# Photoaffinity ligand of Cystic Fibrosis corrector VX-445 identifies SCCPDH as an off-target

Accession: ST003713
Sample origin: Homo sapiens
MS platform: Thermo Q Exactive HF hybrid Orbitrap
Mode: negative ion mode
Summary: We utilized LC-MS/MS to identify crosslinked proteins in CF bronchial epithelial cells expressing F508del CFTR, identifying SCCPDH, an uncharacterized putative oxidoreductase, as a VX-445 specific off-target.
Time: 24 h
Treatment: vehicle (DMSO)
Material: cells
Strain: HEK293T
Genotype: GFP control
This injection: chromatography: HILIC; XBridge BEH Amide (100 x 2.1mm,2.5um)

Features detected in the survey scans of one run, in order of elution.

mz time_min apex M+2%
291.007 2.49 1.1e5 -
232.975 2.50 2.4e5 -
234.975 2.50 9.6e4 -
188.949 2.50 9.5e4 -
323.007 2.51 1.2e5 -
373.010 2.51 9.4e4 -
885.551 2.51 8.8e4 -
218.466 2.51 8.0e4 -
100.933 2.51 6.2e4 -
135.026 2.52 2.2e5 -
308.998 2.52 8.3e4 -
788.546 2.53 9.8e4 -
155.951 2.53 7.8e4 -
244.968 2.53 5.6e4 -
187.088 2.53 5.2e4 -
103.003 2.53 8.5e4 -
132.867 2.53 6.9e4 -
189.048 2.53 5.3e4 -
174.059 2.54 1.4e5 -
383.015 2.54 4.0e4 -
387.026 2.55 7.3e4 -
389.005 2.55 6.0e4 -
391.001 2.55 5.5e4 -
218.465 2.56 3.5e4 -
187.036 2.56 1.1e5 -
252.087 2.56 7.5e4 -
194.988 2.56 3.9e4 -
355.020 2.57 7.4e4 -
162.998 2.57 5.0e4 -
300.991 2.57 3.6e4 -
144.991 2.57 6.9e4 -
144.959 2.57 5.4e4 -
288.986 2.57 5.3e4 -
192.989 2.57 4.9e4 -
250.995 2.57 4.7e4 -
162.838 2.57 4.4e4 -
888.570 2.57 3.2e4 -
150.055 2.58 8.6e4 -
134.030 2.58 5.1e4 -
469.029 2.58 3.9e4 -
224.999 2.58 2.8e4 -
887.566 2.58 6.4e4 -
266.084 2.58 5.4e4 -
145.050 2.58 4.6e4 -
218.988 2.58 4.2e4 -
483.008 2.58 3.6e4 -
431.015 2.58 3.4e4 -
230.988 2.58 3.1e4 -
223.019 2.58 3.0e4 -
258.098 2.58 2.8e4 -
262.995 2.58 2.6e4 -
162.982 2.59 4.3e4 -
371.014 2.59 3.5e4 -
325.007 2.59 4.5e4 -
487.020 2.59 4.2e4 -
239.003 2.59 3.9e4 -
233.004 2.59 3.6e4 -
305.003 2.59 3.1e4 -
886.554 2.60 5.0e4 -
500.999 2.60 3.9e4 -
505.011 2.60 3.8e4 -
200.997 2.60 3.8e4 -
356.999 2.60 3.6e4 -
519.026 2.60 3.2e4 -
537.017 2.60 3.1e4 -
296.999 2.60 2.8e4 -
166.050 2.60 2.5e4 -
99.926 2.61 6.7e4 -
236.971 2.61 3.9e4 -
473.004 2.61 3.6e4 -
205.009 2.61 3.0e4 -
298.996 2.61 2.8e4 -
223.000 2.61 4.0e4 -
146.982 2.61 2.6e4 -
185.012 2.61 2.5e4 -
202.041 2.62 5.1e4 -
241.758 2.62 4.8e4 -
367.003 2.62 3.8e4 -
449.023 2.62 2.7e4 -
78.919 2.62 2.1e5 -
252.736 2.62 6.2e4 -
455.014 2.62 4.1e4 -
285.000 2.62 3.0e4 -
495.028 2.62 2.7e4 -
315.007 2.62 2.4e4 -
190.932 2.62 3.3e4 -
180.812 2.62 3.0e4 -
224.995 2.62 2.7e4 -
399.026 2.62 2.6e4 -
244.971 2.62 2.5e4 -
333.018 2.63 3.9e4 -
465.018 2.63 3.5e4 -
257.005 2.63 3.1e4 -
373.606 2.63 3.0e4 -
501.036 2.63 2.6e4 -
207.005 2.63 2.6e4 -
287.705 2.63 5.4e4 -
221.004 2.63 3.1e4 -
418.996 2.63 3.0e4 -
128.996 2.63 2.9e4 -
